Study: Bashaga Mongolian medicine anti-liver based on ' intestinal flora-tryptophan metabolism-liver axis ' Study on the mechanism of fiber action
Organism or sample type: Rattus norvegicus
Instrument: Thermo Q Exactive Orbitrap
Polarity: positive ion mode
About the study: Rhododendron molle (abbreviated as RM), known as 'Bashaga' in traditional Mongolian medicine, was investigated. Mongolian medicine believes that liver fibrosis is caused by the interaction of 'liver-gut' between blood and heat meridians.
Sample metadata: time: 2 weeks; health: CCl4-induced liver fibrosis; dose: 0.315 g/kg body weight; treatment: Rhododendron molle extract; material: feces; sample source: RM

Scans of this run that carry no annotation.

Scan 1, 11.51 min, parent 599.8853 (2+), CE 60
83.050 6
83.086 12
87.045 28
89.060 25
91.055 9
92.305 10
93.070 14
95.086 20
97.052 5
97.101 8
99.045 19
109.101 6
133.086 12
177.112 3
309.278 100
310.281 20
653.335 3
697.364 8
741.389 7
785.411 3
873.462 99
874.461 28
917.467 15
961.597 11
962.598 6
1005.647 11
1006.623 6
1049.655 11

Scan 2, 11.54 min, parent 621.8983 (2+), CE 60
87.045 5
89.060 23
91.055 23
92.306 13
93.070 8
95.049 5
95.086 38
99.044 16
105.070 8
107.086 19
109.101 7
111.044 5
117.070 4
133.087 5
197.081 19
309.278 100
310.281 6
394.837 4
663.695 5
673.959 5
683.486 6
701.483 5
751.243 5
917.489 85
918.493 19
961.522 7
1049.643 6
1213.078 5

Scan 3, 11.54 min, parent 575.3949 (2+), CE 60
81.071 22
83.050 8
83.086 11
87.045 24
89.060 46
91.055 6
92.305 6
93.071 10
95.086 18
97.102 6
99.045 20
107.086 5
109.102 5
111.044 6
121.102 5
133.086 20
155.070 6
309.279 100
310.283 18

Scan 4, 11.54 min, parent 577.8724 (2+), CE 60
81.070 16
83.050 3
83.086 11
87.045 3
89.060 21
91.054 3
92.303 8
93.070 11
95.086 15
97.101 4
99.044 14
107.086 4
109.101 4
121.101 8
133.086 3
309.278 100
310.280 15
653.337 7
697.357 4
829.437 90
830.442 29
873.448 20
874.453 7
917.572 10
961.601 8
1005.635 6
1137.706 6

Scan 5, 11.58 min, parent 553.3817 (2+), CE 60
79.055 9
81.071 15
83.050 9
83.086 12
87.045 20
89.060 46
92.305 7
93.070 12
95.049 6
95.086 17
97.102 6
99.044 17
109.101 7
111.044 7
121.101 6
133.086 19
177.112 5
309.278 100
310.281 17

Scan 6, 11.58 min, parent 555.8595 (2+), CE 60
79.055 17
81.071 28
83.086 12
87.045 6
89.060 28
91.058 6
92.303 14
93.070 16
95.086 20
97.102 5
99.044 18
109.101 4
121.101 6
133.086 5
225.043 10
227.021 3
309.278 100
310.282 18
653.335 3
785.411 89
786.415 27
829.426 30
830.442 6
873.547 13
917.575 16
961.602 5
1093.681 10
1102.956 3

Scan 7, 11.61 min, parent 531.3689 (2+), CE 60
79.055 19
81.070 25
83.050 10
83.086 19
87.045 25
89.060 51
92.302 4
93.070 12
95.086 22
97.102 8
99.045 27
107.086 4
109.102 7
111.044 11
121.102 3
133.086 21
155.070 4
309.278 100
310.281 15

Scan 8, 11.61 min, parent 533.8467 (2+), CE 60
79.055 18
81.071 32
82.376 3
83.086 14
89.060 20
91.055 12
92.302 6
92.308 5
93.070 14
95.086 17
99.044 16
107.086 4
109.102 4
121.102 5
309.278 92
310.281 14
565.282 5
609.314 4
741.388 100
742.392 30
785.407 36
786.412 14
829.523 9
873.550 15
874.558 3
917.577 9
918.576 3
1049.646 11

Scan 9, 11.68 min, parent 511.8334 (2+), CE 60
71.086 25
73.029 30
79.055 11
81.071 48
83.086 15
89.060 70
92.304 26
93.070 12
95.086 34
97.102 12
99.045 27
121.101 7
133.086 24
152.452 6
256.133 7
309.279 91
310.282 12
390.783 7
561.041 7
697.360 100
698.361 31
741.382 40
742.386 9
829.523 11
873.548 8
915.326 6
1005.626 13
1006.633 8

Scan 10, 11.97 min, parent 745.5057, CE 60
220.774 3
262.867 3
348.384 3
395.098 3
745.505 100

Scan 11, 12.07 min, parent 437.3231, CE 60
137.167 1
152.861 1
316.244 2
437.323 100

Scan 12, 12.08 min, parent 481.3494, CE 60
105.070 1
329.245 2
463.353 1
478.781 1
481.350 100

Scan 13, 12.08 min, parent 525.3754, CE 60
55.055 1
66.078 1
384.113 1
525.376 100

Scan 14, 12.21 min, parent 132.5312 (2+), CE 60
59.931 7
73.029 4
88.005 14
88.506 6
89.003 85
89.503 6
90.001 6
97.010 14
97.512 9
98.008 100
98.508 5
99.006 7
99.513 4
100.014 4
100.510 38
101.011 4
101.509 3
105.070 3
107.013 10
109.516 10
112.018 6
115.964 14
116.972 3
117.960 71
118.968 23
119.957 5
135.970 21
140.975 5

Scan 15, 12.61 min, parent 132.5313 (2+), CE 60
59.931 8
73.029 3
88.005 15
88.507 7
89.003 100
89.503 6
90.001 8
97.010 16
97.512 7
98.008 97
98.509 6
99.006 9
100.014 3
100.510 30
101.011 4
101.509 3
107.013 8
109.516 12
112.018 4
115.964 15
117.960 75
118.968 26
119.957 5
135.970 23
140.976 5
158.986 3

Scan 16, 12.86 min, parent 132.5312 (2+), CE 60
59.931 9
73.029 4
79.997 4
88.005 15
88.507 5
89.003 100
89.504 5
90.001 7
97.010 13
97.512 6
98.008 84
98.509 7
99.006 7
99.513 5
100.015 4
100.510 40
101.011 4
107.013 9
109.516 10
112.018 6
115.964 14
116.973 4
117.960 71
118.968 25
119.957 4
135.970 20
140.976 5
